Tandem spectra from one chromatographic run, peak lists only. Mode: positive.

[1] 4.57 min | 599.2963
567.2695(100.0) 120.0442(84.8) 599.2938(66.6) 491.2164(14.1) 92.0057(12.6) 581.2847(9.2)
549.2521(8.2) 576.1849(7.7) 574.4054(7.6) 388.4326(7.6) 269.9164(7.6) 100.9045(6.9)
202.0253(6.1) 110.9211(5.8) 50.0356(4.8)

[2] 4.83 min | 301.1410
301.1402(100.0) 223.9428(10.5) 62.0190(10.1) 92.0095(10.0) 92.0047(8.7) 152.9789(6.3)
73.9187(5.9) 277.9409(5.9) 56.0479(4.4)

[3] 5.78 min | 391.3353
117.0727(100.0) 93.0368(95.1) 328.2659(93.8) 75.0265(89.7) 304.2298(57.5) 286.2190(22.7)
149.0231(21.1) 346.2756(8.1) 71.0861(6.0) 92.0044(5.0) 92.0099(4.8) 242.2289(3.9)
57.0705(3.5) 126.8998(3.2) 348.0341(3.0) 359.2021(2.9) 175.8747(2.6)

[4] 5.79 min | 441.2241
358.1488(100.0) 177.9982(40.0) 166.9454(33.5) 376.1611(21.7) 164.9662(21.3) 400.1964(19.8)
356.1328(17.2) 312.1429(15.2) 92.0096(14.1) 184.9560(12.6) 92.0042(9.8) 98.0878(6.0)

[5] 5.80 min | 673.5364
328.2651(100.0) 117.0724(91.6) 93.0365(83.3) 75.0263(83.1) 304.2286(18.0) 92.0042(10.4)
92.0097(10.3) 286.2184(9.8) 601.4389(5.4) 392.9992(5.3) 83.8845(4.6) 97.1280(4.4)

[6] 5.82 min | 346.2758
75.0263(100.0) 93.0365(49.6) 117.0725(45.5) 304.2288(33.6) 286.2185(32.9) 328.2650(6.3)
242.2288(6.1) 57.0704(4.5) 230.2113(3.6) 88.0577(2.2) 71.0858(2.2)

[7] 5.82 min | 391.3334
328.2652(100.0) 117.0725(95.9) 93.0365(82.0) 75.0263(75.8) 304.2289(50.1) 286.2177(23.3)
149.0223(12.4) 346.2753(10.8) 57.0704(3.9) 71.0858(3.6) 242.2282(2.9) 230.2109(2.3)
313.8181(2.0)

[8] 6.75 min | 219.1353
134.9559(100.0) 150.9509(70.2) 196.9562(60.1) 152.9665(49.9) 178.9457(43.4) 168.9614(21.3)
133.9591(15.1) 79.0216(10.8) 61.0113(8.8) 195.9596(6.0) 89.9401(5.9) 90.9478(4.9)
72.9374(4.5) 177.9489(4.1) 151.9696(3.4) 149.9541(3.0) 118.9247(2.8) 56.9429(2.4)
192.9621(2.2) 107.9505(2.0)

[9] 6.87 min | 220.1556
134.9558(100.0) 150.9509(77.6) 196.9561(63.9) 152.9664(50.6) 178.9456(43.7) 168.9613(23.9)
61.0113(10.5) 79.0215(9.5) 90.9479(6.7) 72.9376(6.5) 89.9400(6.0) 107.9505(3.2)
118.9246(2.9) 118.9423(2.8) 175.9830(2.3) 56.9427(2.2) 135.9568(2.1) 125.9607(2.1)

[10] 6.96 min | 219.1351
134.9559(100.0) 150.9509(69.0) 152.9665(53.9) 196.9562(49.8) 178.9457(35.1) 168.9615(22.5)
133.9589(14.6) 79.0216(10.5) 61.0113(8.3) 90.9480(7.0) 195.9591(5.5) 72.9376(4.6)
89.9400(4.6) 177.9486(3.5) 151.9697(3.0) 118.9420(3.0) 107.9502(2.9) 219.1367(2.9)
192.9617(2.7) 56.9429(2.7) 120.9404(2.5) 110.0713(2.5)

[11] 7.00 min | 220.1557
134.9560(100.0) 150.9510(72.8) 196.9564(48.3) 152.9666(46.5) 178.9458(38.1) 168.9615(22.0)
61.0113(11.4) 79.0216(9.8) 89.9402(6.8) 72.9375(5.9) 90.9479(5.5) 56.9428(3.1)
192.9619(2.6) 118.9425(2.5) 107.9507(2.1) 120.9404(2.0) 137.0825(2.0)

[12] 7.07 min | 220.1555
134.9561(100.0) 150.9511(77.1) 196.9566(70.0) 152.9667(51.7) 178.9459(49.4) 168.9617(23.7)
79.0218(10.1) 61.0114(8.6) 90.9481(6.6) 72.9377(5.8) 89.9403(5.7) 118.9428(3.6)
137.0825(2.9) 179.0923(2.8) 107.9506(2.8) 56.9429(2.6) 118.9246(2.5) 197.9586(2.3)
220.1557(2.3) 192.9619(2.1)

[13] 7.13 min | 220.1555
134.9559(100.0) 150.9510(81.9) 196.9563(55.2) 152.9665(50.1) 178.9457(39.9) 168.9613(23.9)
61.0113(9.5) 79.0217(9.0) 90.9481(6.4) 72.9375(6.2) 89.9402(5.9) 118.9247(3.2)
107.9502(3.2) 179.0919(3.1) 118.9425(3.0) 137.0820(3.0) 177.1133(2.8) 220.1560(2.6)
192.9616(2.6) 175.9819(2.5) 56.9429(2.3) 135.9568(2.1)

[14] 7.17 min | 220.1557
134.9559(100.0) 150.9510(80.2) 196.9563(65.9) 152.9666(53.7) 178.9457(43.2) 168.9615(28.3)
79.0216(8.9) 61.0113(8.4) 90.9478(7.1) 89.9400(6.8) 72.9374(5.6) 179.0923(5.0)
137.0820(4.8) 118.9423(3.8) 220.1559(2.9) 107.9503(2.8) 118.9251(2.2) 175.9823(2.2)
136.9530(2.1) 125.9608(2.0) 111.0920(2.0)

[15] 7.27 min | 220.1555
134.9559(100.0) 150.9509(82.9) 196.9562(55.6) 152.9665(52.4) 178.9455(38.4) 168.9612(23.2)
61.0113(9.0) 79.0215(8.6) 89.9400(6.4) 90.9479(5.5) 179.0924(5.4) 137.0821(4.4)
72.9377(4.4) 220.1556(3.8) 175.9819(2.5) 118.9422(2.2) 125.9611(2.2)

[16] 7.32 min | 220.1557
134.9560(100.0) 150.9511(72.4) 152.9666(50.0) 196.9563(46.4) 178.9457(36.6) 168.9618(21.1)
79.0216(9.7) 179.0928(9.3) 61.0113(7.7) 90.9481(7.1) 220.1561(4.6) 89.9405(4.4)
137.0819(4.1) 72.9380(3.9) 177.1134(3.2) 111.0919(3.1) 112.0871(3.0) 118.9426(2.8)
161.0812(2.8) 179.1283(2.4) 107.9505(2.3) 183.8147(2.0)

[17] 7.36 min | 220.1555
134.9559(100.0) 150.9509(78.2) 196.9562(59.8) 152.9665(54.2) 178.9458(36.2) 168.9615(21.6)
61.0112(10.2) 179.0927(9.9) 79.0218(9.6) 137.0819(8.9) 72.9375(6.7) 89.9401(5.4)
56.9429(4.3) 220.1545(4.2) 90.9479(3.3) 118.9422(3.0) 178.1089(2.8) 118.9248(2.6)
124.0870(2.6) 112.0861(2.5) 107.9500(2.4) 203.1293(2.2)

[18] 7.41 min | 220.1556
134.9560(100.0) 150.9510(74.1) 196.9564(52.0) 152.9665(50.3) 178.9457(33.7) 168.9614(20.2)
137.0821(8.2) 179.0924(8.1) 79.0216(7.3) 72.9376(6.5) 90.9478(6.3) 61.0113(6.3)
220.1557(4.7) 89.9403(4.3) 177.1135(3.5) 136.0871(3.4) 161.0824(2.9) 178.1084(2.8)
120.9409(2.6) 162.1020(2.6) 109.0763(2.4) 179.1292(2.3)

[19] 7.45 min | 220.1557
134.9559(100.0) 150.9510(80.6) 196.9563(69.7) 152.9666(51.6) 178.9457(45.0) 168.9616(25.7)
179.0924(12.0) 61.0113(10.9) 79.0215(10.7) 137.0821(8.4) 220.1552(7.6) 90.9480(7.3)
72.9376(5.6) 111.0919(4.6) 89.9403(4.0) 95.0607(3.6) 56.9430(3.2) 107.9506(3.1)
136.0872(2.7) 97.0762(2.7) 203.1280(2.6) 177.1133(2.4)

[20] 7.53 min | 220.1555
134.9558(100.0) 150.9508(69.1) 196.9561(57.3) 152.9663(46.6) 178.9457(38.6) 168.9612(20.7)
179.0925(11.6) 137.0817(8.1) 61.0112(7.9) 89.9403(6.6) 220.1556(6.5) 79.0215(6.1)
90.9481(5.6) 109.0755(4.6) 72.9376(4.3) 175.9830(3.3) 111.0916(3.0) 112.0865(2.9)
177.1129(2.9) 110.0713(2.8) 120.9398(2.7) 107.9506(2.6)

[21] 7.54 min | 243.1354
161.0820(100.0) 202.1083(92.7) 220.1185(30.9) 243.1350(19.8) 179.0925(13.0) 120.0555(9.6)
211.8124(5.5) 222.2103(4.6) 66.9995(4.5) 73.9455(4.3)

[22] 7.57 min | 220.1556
134.9560(100.0) 150.9510(72.2) 196.9563(55.3) 152.9665(47.8) 178.9456(36.5) 168.9617(20.6)
179.0930(9.4) 79.0215(8.4) 90.9481(7.6) 61.0113(6.8) 89.9402(6.7) 220.1553(6.1)
137.0822(6.0) 72.9377(4.7) 111.0916(4.2) 203.1286(3.9) 97.0762(3.4) 136.0867(2.9)
112.0866(2.5) 162.1030(2.4) 118.9424(2.4) 110.0711(2.4)

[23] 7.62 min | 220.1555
134.9560(100.0) 150.9510(69.4) 196.9564(51.1) 152.9666(50.4) 178.9458(38.7) 168.9614(22.3)
79.0216(9.4) 179.0927(9.4) 61.0113(7.8) 137.0823(7.8) 89.9402(6.5) 220.1559(5.8)
90.9481(5.3) 109.0759(4.6) 72.9376(4.4) 107.9503(3.4) 161.0819(3.2) 111.0917(3.2)
203.1281(3.1) 177.1134(3.0) 56.9429(2.9) 162.1021(2.7)

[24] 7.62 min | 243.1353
202.1083(100.0) 161.0819(85.9) 220.1182(33.5) 243.1351(17.0) 73.0654(11.1) 120.0557(9.4)
179.0930(8.5) 226.1092(6.3) 77.9675(5.1)

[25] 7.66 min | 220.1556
134.9560(100.0) 150.9510(75.9) 196.9564(49.8) 152.9666(48.9) 178.9457(29.1) 168.9616(21.8)
79.0217(12.2) 61.0113(8.4) 137.0821(7.3) 89.9399(7.2) 179.0923(6.4) 220.1557(6.0)
72.9376(5.8) 90.9480(3.2) 56.9429(3.1) 118.9244(2.9) 118.9427(2.9) 111.0917(2.5)
102.9300(2.5) 178.1081(2.2) 175.9831(2.2) 137.1066(2.2)

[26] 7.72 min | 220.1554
134.9559(100.0) 150.9509(80.8) 196.9563(60.2) 152.9664(53.9) 178.9458(38.2) 168.9615(25.6)
137.0828(9.3) 61.0113(9.1) 90.9477(8.2) 79.0216(7.2) 89.9401(7.2) 220.1555(6.4)
179.0922(6.2) 72.9377(5.6) 112.0867(3.8) 118.9427(3.8) 111.0918(3.1) 110.0711(2.7)
162.1023(2.7) 107.9502(2.7) 203.1298(2.5) 95.0604(2.5)

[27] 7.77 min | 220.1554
134.9558(100.0) 150.9508(70.5) 196.9561(54.4) 152.9665(48.7) 178.9456(34.0) 168.9613(23.2)
61.0113(10.4) 79.0214(10.0) 179.0923(8.3) 89.9400(7.8) 137.0819(5.8) 220.1553(5.1)
72.9376(4.9) 56.9428(3.1) 109.0761(3.0) 90.9479(2.9) 118.9424(2.7) 118.9246(2.6)
70.0655(2.5) 136.0870(2.4) 110.0714(2.2) 177.1136(2.2)

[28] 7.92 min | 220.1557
134.9560(100.0) 150.9509(79.2) 196.9564(73.0) 152.9666(50.4) 178.9458(44.9) 168.9616(26.8)
179.0927(9.6) 61.0114(8.8) 79.0216(8.4) 220.1555(7.5) 90.9479(7.3) 137.0821(5.9)
72.9376(4.8) 89.9399(4.2) 112.0869(3.9) 111.0916(3.8) 136.0868(3.1) 162.1018(2.9)
179.1291(2.9) 203.1278(2.9) 92.0115(2.8) 175.9818(2.7)

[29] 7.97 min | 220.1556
134.9560(100.0) 150.9509(80.0) 196.9562(61.7) 152.9665(50.9) 178.9457(41.4) 168.9614(24.1)
79.0216(9.5) 61.0112(9.1) 179.0926(8.0) 137.0818(7.1) 220.1553(7.0) 90.9480(5.7)
89.9401(4.7) 72.9376(4.6) 203.1277(3.6) 118.9424(3.0) 107.9505(2.9) 178.1095(2.5)
111.0913(2.1)

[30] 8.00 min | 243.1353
202.1086(100.0) 161.0822(94.2) 220.1191(41.7) 243.1349(19.7) 179.0925(16.9) 73.0651(7.4)
211.1643(5.9) 62.9923(5.5)

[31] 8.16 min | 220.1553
134.9558(100.0) 150.9507(78.5) 196.9561(61.4) 152.9664(49.9) 178.9455(45.5) 168.9611(23.9)
137.0818(10.1) 179.0924(9.8) 79.0217(9.2) 61.0111(8.4) 90.9478(7.8) 220.1550(6.3)
72.9373(5.1) 112.0867(4.7) 89.9400(4.4) 137.1065(3.3) 118.9424(3.0) 178.1079(2.8)
109.0754(2.6) 107.9501(2.5) 203.1280(2.3) 71.9299(2.3)

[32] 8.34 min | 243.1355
161.0822(100.0) 202.1086(96.8) 220.1190(31.5) 243.1358(23.5) 179.0928(12.6) 73.0656(10.4)
120.0558(6.0) 92.0125(5.9) 99.9559(5.5) 138.8434(5.2) 108.9429(5.2) 52.9046(5.1)
63.0512(4.6)

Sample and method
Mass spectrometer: LTQ Orbitrap
Study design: A collection of pure natural compounds isolated from plants by a company, analysed by MS/MS for a spectral library. There is no experimental comparison between groups.
Run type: standard
Method: positive mode, LTQ Orbitrap
Material: pure plant-isolated natural compound
Title: MSMS-Chooser-[PF017811-01]
Keywords: Natural Products, Plant isolated compounds, Pure compounds
